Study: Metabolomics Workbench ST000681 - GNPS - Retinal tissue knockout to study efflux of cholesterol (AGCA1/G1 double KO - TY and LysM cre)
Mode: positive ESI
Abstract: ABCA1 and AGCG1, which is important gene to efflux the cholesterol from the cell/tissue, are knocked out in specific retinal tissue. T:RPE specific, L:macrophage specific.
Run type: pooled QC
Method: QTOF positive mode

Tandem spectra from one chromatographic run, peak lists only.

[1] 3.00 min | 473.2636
strong (>30%): 149.0239 413.2667
medium (5-30%): 59.0620 88.1124 167.0367 189.0183 279.1560 284.2975 301.1392 366.2686 391.2841 391.3104 407.2770 407.3585 413.3289 473.2620
weak (<5%): 171.0013 276.2680 366.2101 407.3041 407.3353

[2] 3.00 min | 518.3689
strong (>30%): 159.0644 381.3027 413.2667
medium (5-30%): 149.0231 265.2577 276.2704 279.1544 284.2927 366.2636 366.3097 391.2961 391.3577 407.3086 407.3331 413.2216 413.3067 413.3313 413.3918 441.3299 473.2584 473.2796 473.3610 473.3789 478.2912 478.3676 478.3968 483.3642 501.3346

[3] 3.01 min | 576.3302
strong (>30%): 119.0842 159.0643 381.3025 413.2646 441.3266 473.2683 518.3637 559.3947 559.4742
medium (5-30%): 279.1626 284.2971 301.1381 391.2868 407.2012 407.3192 413.1815 413.2260 413.3241 473.3719 478.3922 501.3449 531.2581 531.2791 540.4459 559.3214 559.4246 559.4420 576.3362

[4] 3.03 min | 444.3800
strong (>30%): 301.1400 383.3288
medium (5-30%): 59.0626 309.2282 382.2880
weak (<5%): 382.2695 383.2045

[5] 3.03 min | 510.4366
strong (>30%): 301.1414 383.3286
medium (5-30%): 382.2354 382.2666 382.2953 427.3598 444.3839 444.4040 493.4063 510.4406
weak (<5%): 133.0854 133.0959 203.1247 309.2162 381.3744 383.2477 444.3510

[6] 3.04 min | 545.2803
strong (>30%): 531.2730
medium (5-30%): 119.0848 133.0644 229.0000 263.1279 301.1405 307.1170 383.3320 397.1977 411.1826 435.1730 545.2848
weak (<5%): 183.0399 235.1490 493.4020 510.3594 510.4345 531.4423

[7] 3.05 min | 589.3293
strong (>30%): 59.0626 531.2792 553.2554 589.3278
medium (5-30%): 397.2000 435.1669 545.4084 553.4056
weak (<5%): 184.0744 263.1234 301.1414 419.1834

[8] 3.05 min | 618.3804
strong (>30%): 531.2750 553.2542 589.3275
medium (5-30%): 88.1133 435.1842 524.4553 542.4662 545.2713 545.4332 548.4391 553.4258 559.4772 560.4855 577.4957 578.4777 595.3140 595.4740 618.3766
weak (<5%): 397.1980 553.3165 553.3902 577.4772 589.2791 589.4213 589.4401 595.3834 595.4225 595.4990

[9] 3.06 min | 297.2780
strong (>30%): 149.0222 150.0258
medium (5-30%): 121.0254 205.0868 206.0903 280.1637
weak (<5%): 57.0702 59.0500 59.0621 121.0379 164.1121

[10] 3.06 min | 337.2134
strong (>30%): 59.0624
medium (5-30%): 149.0233 150.0272
weak (<5%): 206.0895 279.0933 280.1704 337.2115

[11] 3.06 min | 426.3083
strong (>30%): 101.0589 149.0211 150.0243 206.0865 337.2149 426.3145
medium (5-30%): 59.0560 217.1423 219.0586 239.2444 279.0981 279.1618 280.1555 280.1723 297.1511 297.2418 337.1348 337.1685 337.2657 337.3136 391.3655 409.2541 409.2756 409.2967
weak (<5%): 131.0672 205.0746 225.1554 241.1552

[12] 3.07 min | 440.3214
strong (>30%): 87.0454 149.0201 150.0259 159.0623 175.1290 198.9914 203.1222 231.1588 239.1418 261.1709 279.0887 280.1933 337.1439 337.2091 337.2498 367.2737 391.3564 405.3706 409.2740 409.3055 426.2607 426.2949 426.3143 426.3651 438.2100 438.3185 438.3793 440.3179

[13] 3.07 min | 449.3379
strong (>30%): 59.0618 409.2779 440.2954 449.3344
medium (5-30%): 175.1369 203.1273 239.1428 280.1585 337.2084 337.2819 367.2824 389.2616 395.2773 405.3635 426.3075 438.1986 438.2931 438.3898 440.2429 440.3278
weak (<5%): 150.0268 206.0924 231.1543 279.0944 367.2655 426.3559 426.3899 438.4279

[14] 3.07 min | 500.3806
strong (>30%): 337.2232 367.2835 426.2697 440.3092 440.3428 449.3218 449.3478
medium (5-30%): 59.0556 117.0913 150.0247 175.1315 177.1051 203.1248 239.1572 337.2683 391.3492 395.3138 396.1421 408.3309 409.2718 426.3244 438.2544 438.3400 440.3882 449.2398 449.4093 483.3458 483.3694

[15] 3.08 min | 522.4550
strong (>30%): 337.2155 367.2753 440.2907 440.3296 449.3190 449.3550 483.3507 500.3892 505.4156 505.4351
medium (5-30%): 145.0990 175.1311 184.0717 291.2159 297.2673 367.2984 389.2609 396.1295 405.3685 409.2701 426.2719 426.2914 426.3144 438.3135 438.3679 449.2229 481.2276 487.4066

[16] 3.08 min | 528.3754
strong (>30%): 426.3077 440.2748 440.3178 449.3393 483.3676 500.3772 505.4224 522.3451 522.4385
medium (5-30%): 175.1317 184.0661 367.2777 389.2572 405.3132 405.3682 409.2758 421.3398 426.2685 438.3747 440.2364 449.2722 469.3855 469.4007 483.3422 487.4111 500.4369 511.3356 522.4654

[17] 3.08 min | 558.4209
strong (>30%): 367.2732 440.2941 500.3770 505.4240 522.3670 522.4227 523.4449 528.3732 540.4122 540.4436
medium (5-30%): 175.1324 191.1061 210.1442 233.1696 237.1815 426.2781 426.3100 449.3319 449.3575 451.3673 469.4138 487.4043 487.4269 523.3942 523.4191 528.4149 540.2656 541.4498

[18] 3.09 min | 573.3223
strong (>30%): 161.1305 367.2806 409.2763 487.4204 505.4243 522.4095 523.4106 523.4451 540.4231 558.4025 558.4360 558.4697 573.3278
medium (5-30%): 119.0846 133.0962 251.1948 411.3036 440.3203 449.3389 449.3682 449.4069 500.3918 522.4408 528.3484 528.3708 540.3304 540.4573 558.3284

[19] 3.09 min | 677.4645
strong (>30%): 559.4717 573.4489 577.4814 677.4653
medium (5-30%): 279.2296 391.3525 405.3826 420.2427 426.3378 440.2827 449.3693 477.3997 505.4251 522.4220 523.4415 528.3749 540.4135 540.4412 541.4656 558.4111 558.4442 573.3225 577.5041 594.3630 594.3907 594.4246 594.4912 617.1813

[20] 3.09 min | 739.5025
strong (>30%): 559.4700 573.4581 577.4838 677.4624 739.4984
medium (5-30%): 391.3603 405.3679 426.3140 449.3530 469.4043 505.4132 522.3702 522.4126 523.4540 528.3813 541.4025 541.4587 541.4813 558.4011 558.4318 573.3275 573.4032 594.3597 594.5135 617.1690 617.1907 677.3318 677.4299

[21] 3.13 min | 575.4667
strong (>30%): 367.2831 562.4258 575.4633
medium (5-30%): 149.0217 150.0260 205.0849 206.0900 233.1741 279.1611 280.1651 327.2948 341.2368 345.2988 384.2826 415.1975 415.2708 425.3104 442.3352 557.4550 562.3488 562.4868
weak (<5%): 175.1315 184.0720 367.2421 382.2659 384.3279

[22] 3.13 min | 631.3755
strong (>30%): 367.2812 559.4717 562.4197 575.4653 577.3903 577.4814 631.3781
medium (5-30%): 59.0623 149.0229 205.0877 206.0912 279.1595 279.2249 280.1628 391.3565 405.3779 415.2285 425.3082 442.3301 475.3826 519.3581 557.4476 562.4863 562.5136 575.3534 577.3242 577.3528 577.4474

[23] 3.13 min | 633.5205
strong (>30%): 367.2806 559.4768 562.4158 575.4615 577.3878 577.4817 631.3818 631.4778 633.5213
medium (5-30%): 59.0611 205.0864 279.1523 279.1667 280.1613 353.1968 405.3624 442.3291 455.3457 519.3623 541.4601 557.4547 562.4603 575.2996 575.3619 575.3996 577.4158 631.4515 631.5316

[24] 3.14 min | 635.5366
strong (>30%): 59.0624 329.2407 367.2823 519.3636 562.4141 575.4658 577.4832 633.4500 633.5153
medium (5-30%): 279.1589 280.1628 425.3145 475.3906 541.4453 557.4427 559.4750 562.4523 575.3716 575.4058 575.4951 577.3135 577.3618 577.4450 631.3768 631.4091 631.4510 631.4838 633.3923

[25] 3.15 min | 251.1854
strong (>30%): 59.0523 121.0279 149.0222 251.1870
medium (5-30%): 125.0684 134.0926 139.0427 149.9190 152.0581 153.0685 163.1094 168.1097 173.1307 175.0158 177.0508 177.0616 182.1292 205.1234 209.0943 209.1362
weak (<5%): 130.9780 159.0877 233.1774

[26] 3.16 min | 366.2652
strong (>30%): 88.1122 351.3074
medium (5-30%): 327.0793 327.2900 337.2216 366.2635
weak (<5%): 354.2433 354.3309

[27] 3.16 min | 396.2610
strong (>30%): 351.3090
medium (5-30%): 101.0603 327.0796 327.2877 337.2166 351.2343 354.3433 366.2635 396.2635
weak (<5%): 354.2480 354.2704 366.1394 366.3315

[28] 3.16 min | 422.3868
strong (>30%): 351.3084
medium (5-30%): 327.0865 327.2739 327.2943 337.2260 351.2359 354.2501 366.2564 396.2604 405.3637 422.3864
weak (<5%): 89.0615 133.0873 149.0272 159.0619 195.1194 349.2039 354.3379 366.2198 379.3291 396.2957 396.3375 405.3447

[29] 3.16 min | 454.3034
strong (>30%): 351.3077 413.2625
medium (5-30%): 101.0609 327.2858 337.2168 341.2316 354.2368 366.2014 366.2525 396.2589 396.2914 405.3666 422.2521 422.3183 422.3441 422.3759 422.3937
weak (<5%): 195.1231 327.0748 359.2456 366.3446 419.3524 437.3768

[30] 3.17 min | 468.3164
strong (>30%): 351.3081 405.3637 413.2629
medium (5-30%): 133.0845 195.1234 283.1734 327.2879 343.2619 354.2635 361.2762 366.2481 366.2625 367.2833 396.2631 396.2851 403.2932 415.3475 415.3661 422.2753 422.3231 422.3841 433.3536 433.3781 451.3701 454.1975 454.2943 454.3168 454.3466

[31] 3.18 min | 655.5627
strong (>30%): 165.0888 219.1743 431.3901 597.4048 624.4486
medium (5-30%): 59.0625 607.4181 638.3033 655.5677
weak (<5%): 580.3864

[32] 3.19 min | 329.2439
strong (>30%): 301.1410 302.1443 329.2428
medium (5-30%): 302.3050

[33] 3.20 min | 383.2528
strong (>30%): 301.1407 329.2420 341.2363 383.2540
medium (5-30%): 302.1451 302.3067 323.2233 329.2015 359.2480

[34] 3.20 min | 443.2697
strong (>30%): 341.2370 413.2665
medium (5-30%): 149.0226 301.1397 323.2283 327.2202 345.2307 359.2443 383.2465 391.2840 401.2606
weak (<5%): 329.2438 413.3243

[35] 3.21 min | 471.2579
strong (>30%): 341.2373 413.2653 471.2546
medium (5-30%): 323.2253 327.2200 345.2332 359.2453 383.2505 413.3214 443.2640 443.3303
weak (<5%): 301.1412 329.2372 383.3297 391.2917 401.2578 401.2944

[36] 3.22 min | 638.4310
strong (>30%): 602.3575
medium (5-30%): 59.0624 574.3801 638.4276
weak (<5%): 219.1732 384.1911 515.3129 552.4026 602.4846

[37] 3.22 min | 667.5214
strong (>30%): 602.3555 638.4248 667.5211
medium (5-30%): 341.2367 574.3842 607.4924
weak (<5%): 323.2268 327.2212 359.2488 384.1893 515.3098 552.4050 602.4778

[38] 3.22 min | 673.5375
strong (>30%): 329.2426 341.2349 602.3554 638.4224 667.5150 673.5303
medium (5-30%): 327.2185 359.2451 367.2815 389.2635 574.3830 607.4984
weak (<5%): 323.2237 345.2304 552.4041 602.4844 613.5098

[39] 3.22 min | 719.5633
strong (>30%): 329.2428 602.3575 667.5157 673.5292 719.5600
medium (5-30%): 341.2363 367.2822 389.2652 607.4998 638.4260
weak (<5%): 359.2437 413.2678 613.4974 631.5127

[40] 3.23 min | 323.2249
strong (>30%): 323.2278
medium (5-30%): 56.9694 243.1234 305.2466
weak (<5%): 59.0572 59.0643 71.9491 127.0111 232.1635 257.1417 281.1644 304.9002

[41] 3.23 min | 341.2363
strong (>30%): 341.2364
medium (5-30%): 323.2287
weak (<5%): 55.0563 59.0603 152.0578 167.0956 175.0666 179.0683 219.0882 241.1259 253.1524 271.1739 281.2733 323.1341 323.1572 323.1862 323.2683 323.3040

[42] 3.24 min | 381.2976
strong (>30%): 341.2395 359.2503 381.2991
medium (5-30%): 323.2289 341.0952 373.2614
weak (<5%): 240.1779 271.1519 341.3011 355.2476

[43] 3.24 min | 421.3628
strong (>30%): 341.2346 359.2476 381.2987 421.3640
medium (5-30%): 59.0626 169.0257 323.2280 341.0918 341.2728 355.2542 357.2086 381.1327 381.1877 381.2658 383.2834
weak (<5%): 149.0251 281.2401 323.1782 339.2023 341.1582 363.3620 380.2267 381.3473

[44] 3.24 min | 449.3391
strong (>30%): 59.0623 341.2374 381.2989 421.3629 449.3354
medium (5-30%): 341.0975 341.1645 357.2163 359.2462 367.2920 421.2357 421.3240
weak (<5%): 169.0256 356.2072 361.2825 379.1521 381.1888 381.2299 407.2529

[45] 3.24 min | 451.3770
strong (>30%): 421.3649 449.3397 451.3725
medium (5-30%): 323.2249 341.2376 357.2112 359.2484 367.2927 381.2940 449.2247
weak (<5%): 59.0624 341.0937 341.2966 356.2192 361.2782 364.2746 375.2236 399.2686 407.2808 421.2215 421.2461 421.2672 449.1863 449.2759 449.4032

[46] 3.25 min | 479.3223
strong (>30%): 451.3782
medium (5-30%): 59.0627 88.1121 341.2420 359.2480 367.2841 381.2981 407.2552 421.3288 421.3604 449.2892 449.3451 449.3808 451.3252 479.3235
weak (<5%): 363.2853 364.2515 409.2612 421.2883 451.2276 451.2952

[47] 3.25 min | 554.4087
strong (>30%): 421.3643 449.3445 451.3800
medium (5-30%): 184.0724 341.2324 359.2401 381.2982 389.2554 407.2574 421.3294 451.2531 451.3095 461.3904 479.3270 479.3604 479.4022
weak (<5%): 185.0751 341.0952 361.2932 367.2790 381.1899 383.2789 416.3473 443.3736 479.3792 536.4086

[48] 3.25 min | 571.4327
strong (>30%): 451.3762 554.2625 554.4128 571.4354
medium (5-30%): 59.0624 184.0741 185.0737 321.2365 341.2362 381.2965 421.3203 421.3517 421.3694 449.3385 479.3294 479.3763 479.4010 500.4477 519.4362 536.3953 536.4531 554.4990
weak (<5%): 323.2240 359.2428 371.1025 496.3441 513.2835 536.4166

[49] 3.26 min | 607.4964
strong (>30%): 301.1404 329.2424 451.3783 554.4107 571.4352 607.5038
medium (5-30%): 323.2289 341.2362 359.2473 421.3388 421.3657 449.3264 479.3327 554.2615 571.3224
weak (<5%): 59.0627 321.2380 381.2994 449.3594 479.3985 513.2797 518.4793 536.4338 571.3602 571.4926

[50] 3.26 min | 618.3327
strong (>30%): 618.3311
medium (5-30%): 301.1420 329.2422 341.2359 607.3942 607.4932
weak (<5%): 338.2385 359.2499 381.3015 421.3681 431.3883 449.3253 451.3746 554.2686 554.4108 571.3433 571.4279 571.4612

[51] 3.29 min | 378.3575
strong (>30%): 337.2168 361.3345
medium (5-30%): 100.1118 133.0871 151.0977 279.0942 317.1122 317.1756 337.0953 337.1244 337.1623 337.2715 337.3315
weak (<5%): 88.1134 129.0761 149.0266 179.1211 219.0541 252.9692 292.9817 299.2597 337.1397
